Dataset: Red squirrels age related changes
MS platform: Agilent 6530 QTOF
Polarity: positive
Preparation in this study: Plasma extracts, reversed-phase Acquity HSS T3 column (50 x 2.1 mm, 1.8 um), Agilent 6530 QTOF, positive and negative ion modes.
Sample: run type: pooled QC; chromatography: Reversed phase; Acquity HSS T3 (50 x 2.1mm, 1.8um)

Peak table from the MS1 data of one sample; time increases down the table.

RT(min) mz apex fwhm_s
23.20 461.865 4.2e3 2
23.20 327.282 3.8e3 4
23.20 671.508 3.6e3 2
23.20 293.246 2.6e3 3
23.21 245.226 1.1e4 4
23.21 367.335 8.7e3 2
23.21 185.151 4.0e3 4
23.21 171.136 3.5e3 3
23.21 199.169 3.3e3 3
23.21 579.295 3.1e3 5
23.21 603.295 2.9e3 6
23.21 225.183 2.8e3 2
23.21 211.169 2.7e3 3
23.21 157.121 2.5e3 3
23.21 143.104 2.4e3 4
23.21 213.183 2.3e3 2
23.22 397.272 1.2e4 3
23.22 309.244 1.1e4 3
23.22 834.578 5.7e3 3
23.22 169.107 2.8e3 5
23.22 483.351 2.6e3 4
23.23 421.254 9.0e3 4
23.23 426.250 8.9e3 4
23.23 617.476 7.1e3 4
23.23 679.543 5.8e3 3
23.23 501.359 4.6e3 3
23.23 635.447 2.4e3 4
23.24 467.206 1.3e4 4
23.24 840.572 1.0e4 3
23.24 546.358 9.5e3 3
23.24 613.443 9.2e3 4
23.24 856.568 8.7e3 3
23.24 380.226 8.7e3 5
23.24 836.545 8.6e3 3
23.24 790.561 6.5e3 4
23.24 439.279 6.3e3 4
23.24 444.255 6.2e3 4
23.24 818.567 6.0e3 3
23.24 329.243 5.9e3 3
23.24 366.230 5.8e3 4
23.24 411.247 5.2e3 5
23.24 453.256 5.0e3 4
23.24 615.455 4.5e3 4
23.24 862.560 4.4e3 3
23.24 896.577 4.3e3 3
23.24 672.483 4.1e3 3
23.24 838.556 4.0e3 14
23.24 334.308 3.9e3 3
23.24 773.655 3.7e3 9
23.24 682.524 3.6e3 3
23.24 629.474 3.3e3 3
23.24 597.442 3.3e3 2
23.24 451.346 3.1e3 3
23.24 671.489 3.0e3 3
23.24 880.560 3.0e3 3
23.24 453.335 2.9e3 4
23.24 683.516 2.5e3 2
23.24 874.591 2.5e3 8
23.24 544.335 2.4e3 3
23.24 691.491 2.4e3 5
23.25 796.546 1.3e4 4
23.25 585.381 1.2e4 2
23.25 182.629 8.8e3 5
23.25 369.233 7.2e3 4
23.25 434.213 6.0e3 4
23.25 822.561 5.2e3 2
23.25 453.328 3.6e3 4
23.25 518.325 3.6e3 4
23.25 448.274 3.1e3 3
23.25 792.531 2.8e3 2
23.25 547.375 2.7e3 5
23.25 370.229 2.5e3 4
23.25 846.561 2.3e3 4
23.25 495.309 4.4e3 2
23.25 496.339 2.9e3 17
23.25 391.213 2.8e3 6
23.26 774.571 6.4e3 4
23.26 583.369 5.8e3 3
23.26 569.389 5.6e3 5
23.26 457.331 2.6e3 6
23.30 383.398 5.8e3 3
23.30 422.295 4.2e3 3
23.30 678.527 3.2e3 2
23.30 440.272 2.8e3 8
23.30 675.676 1.2e4 2
23.30 433.268 9.6e3 3
23.30 538.387 6.7e3 4
23.30 188.648 5.2e3 3
23.30 396.254 3.3e3 4
23.30 419.291 3.0e3 4
23.30 560.373 2.5e3 3
23.30 697.540 2.5e3 2
23.31 349.243 1.1e4 3
23.31 309.694 1.1e4 4
23.31 392.239 5.6e3 4
23.31 611.428 4.1e3 9
23.31 409.327 3.6e3 4
23.31 647.507 3.5e3 6
23.31 451.339 3.3e3 4
23.31 185.108 2.7e3 4
